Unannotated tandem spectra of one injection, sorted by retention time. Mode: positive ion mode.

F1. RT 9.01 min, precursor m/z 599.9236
(81.0940 17) (87.0424 48) (115.0731 23) (203.1233 28) (227.2004 100) (255.2309 63) (345.2401 23) (596.4013 18) (597.4724 51) (599.9215 67)

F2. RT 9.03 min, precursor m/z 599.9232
(183.1687 12) (227.1987 43) (228.2043 21) (255.2303 100) (256.2350 19) (283.2618 13) (311.2902 10) (597.4392 27) (598.3612 12) (599.9283 44)

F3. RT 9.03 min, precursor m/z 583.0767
(81.0286 8) (117.0900 15) (244.1651 13) (255.2300 11) (310.3074 9) (580.3878 84) (580.5456 8) (580.8870 100) (581.3943 32) (581.5471 10)

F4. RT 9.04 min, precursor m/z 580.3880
(117.0924 5) (175.1310 5) (186.1229 3) (227.2008 22) (228.2041 6) (255.2296 19) (280.2613 4) (561.4937 5) (578.4132 9) (580.3915 100)

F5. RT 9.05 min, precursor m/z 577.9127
(81.0291 45) (108.0859 47) (117.0905 100) (157.1038 28) (186.1219 31) (227.2005 79) (255.2289 95) (282.2760 39) (575.3973 27) (577.9125 40)

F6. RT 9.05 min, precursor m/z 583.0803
(117.0885 12) (227.8129 7) (283.2666 10) (302.7210 6) (331.2317 8) (496.8534 6) (580.3885 100) (580.5601 9) (580.8918 95) (581.3915 63)

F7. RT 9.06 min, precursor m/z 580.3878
(117.0875 7) (186.1262 7) (215.1479 9) (227.2010 13) (255.2352 8) (282.2816 5) (310.3088 5) (578.3821 7) (578.4155 6) (580.3898 100)

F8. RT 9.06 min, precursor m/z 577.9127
(81.0324 21) (108.0816 23) (117.0900 100) (118.0937 22) (175.1301 38) (186.1258 59) (227.2142 34) (255.2316 61) (575.3997 37) (576.3937 29)

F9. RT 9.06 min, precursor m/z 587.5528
(81.0302 6) (98.9826 7) (117.0920 6) (227.1861 6) (311.2946 7) (313.3008 5) (531.2501 17) (553.4637 5) (585.4003 11) (587.5518 100)

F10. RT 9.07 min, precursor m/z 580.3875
(199.1750 5) (227.2046 10) (255.2318 9) (282.2719 11) (291.2149 4) (366.2028 3) (371.2541 3) (577.4512 3) (578.3911 8) (580.3904 100)

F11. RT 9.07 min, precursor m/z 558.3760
(87.0449 13) (124.0855 42) (203.1279 27) (227.1963 17) (255.2279 22) (369.0616 12) (503.3295 15) (515.3343 18) (556.5447 14) (558.3784 100)

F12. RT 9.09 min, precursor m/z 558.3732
(124.0840 11) (227.1981 6) (236.1474 5) (256.2296 9) (279.1995 6) (311.2973 8) (391.2049 6) (426.8838 6) (516.3297 5) (558.3749 100)

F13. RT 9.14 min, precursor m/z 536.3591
(198.9054 20) (199.1734 13) (255.2335 12) (281.2972 29) (282.2789 100) (283.2827 22) (299.3058 23) (371.0996 13) (479.3225 17) (536.3602 72)

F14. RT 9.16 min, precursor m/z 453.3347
(98.9819 28) (133.0834 4) (146.1054 4) (177.1521 4) (187.0360 70) (226.2172 5) (362.1429 4) (436.3704 4) (451.1158 5) (453.3301 100)

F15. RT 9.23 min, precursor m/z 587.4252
(99.0776 51) (117.0862 100) (124.0090 37) (137.1039 68) (175.1324 51) (176.1352 32) (233.1747 62) (543.3582 57) (585.3995 43) (587.4191 87)

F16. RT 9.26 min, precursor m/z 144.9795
(121.9645 100) (131.9601 36) (144.9806 28)

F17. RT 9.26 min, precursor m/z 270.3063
(85.1011 58) (99.1174 85) (108.0656 94) (113.1250 100) (184.2029 61) (227.2552 73)

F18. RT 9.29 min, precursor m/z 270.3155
(99.1122 4) (270.3128 100)

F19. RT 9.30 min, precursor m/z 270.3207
(85.0979 100) (99.1166 74) (114.0550 37) (127.1563 72)

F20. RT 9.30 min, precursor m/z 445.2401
(139.0797 8) (199.9092 8) (211.0879 7) (225.1364 10) (283.1467 9) (311.2964 7) (399.2361 22) (443.3023 27) (443.3315 50) (445.2420 100)

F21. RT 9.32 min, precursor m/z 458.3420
(119.0832 60) (122.0103 53) (144.1044 87) (190.8649 43) (230.0552 49) (285.2531 38) (456.3003 40) (456.4349 40) (456.4768 62) (458.3464 100)

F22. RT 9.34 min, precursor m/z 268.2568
(83.0833 21) (98.9834 100) (114.0844 16) (137.1323 23) (167.1055 15) (226.2501 31) (249.2467 18) (252.1875 16) (268.2601 59)

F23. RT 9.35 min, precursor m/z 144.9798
(121.9645 100) (131.9600 28) (144.9806 40)

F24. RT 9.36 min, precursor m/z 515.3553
(91.1047 9) (98.9829 8) (158.9541 7) (255.2307 9) (292.2168 7) (435.3473 10) (473.2767 8) (512.5016 22) (513.3534 17) (515.3554 100)

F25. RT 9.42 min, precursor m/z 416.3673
(119.0826 9) (123.0781 4) (150.0657 13) (151.0740 67) (177.0824 4) (191.1008 17) (205.1192 10) (370.2308 5) (396.4232 4) (416.3645 100)

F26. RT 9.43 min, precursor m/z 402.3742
(81.0688 10) (147.1200 11) (165.1612 9) (231.2031 10) (370.3498 9) (399.2549 9) (400.2332 10) (400.2828 14) (400.3203 13) (402.3763 100)

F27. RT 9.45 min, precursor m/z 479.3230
(98.9829 100) (133.0641 6) (184.1157 5) (227.2064 5) (256.2636 9) (267.1728 17) (311.1351 9) (435.3291 5) (477.2975 15) (479.3230 89)

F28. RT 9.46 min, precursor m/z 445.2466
(91.9699 12) (169.0885 15) (189.1296 10) (226.1167 16) (299.1442 10) (313.9509 10) (389.2159 12) (399.2380 19) (443.3014 80) (443.3344 100)

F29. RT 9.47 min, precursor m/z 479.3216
(87.0398 13) (98.9826 100) (133.0899 9) (223.1134 7) (226.2070 9) (267.1710 18) (269.1891 7) (435.3849 17) (476.2735 8) (479.3215 92)

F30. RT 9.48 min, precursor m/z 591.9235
(227.1986 100) (228.2047 51) (255.2329 88) (283.2610 68) (310.3171 93) (334.2430 99) (354.2493 49) (488.9506 50) (589.3754 79) (589.4348 67)

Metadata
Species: Homo sapiens
Instrument: maXis impact HD
Study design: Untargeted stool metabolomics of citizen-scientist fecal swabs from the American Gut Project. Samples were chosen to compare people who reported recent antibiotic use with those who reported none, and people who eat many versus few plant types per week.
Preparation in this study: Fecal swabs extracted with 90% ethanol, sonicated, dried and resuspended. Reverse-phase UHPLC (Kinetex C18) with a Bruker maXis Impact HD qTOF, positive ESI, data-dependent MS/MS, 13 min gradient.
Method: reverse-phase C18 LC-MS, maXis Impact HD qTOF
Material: stool (fecal swab)
Extract: 90% ethanol-water
Study: American Gut Phase 1 - Metabolomics
Accession: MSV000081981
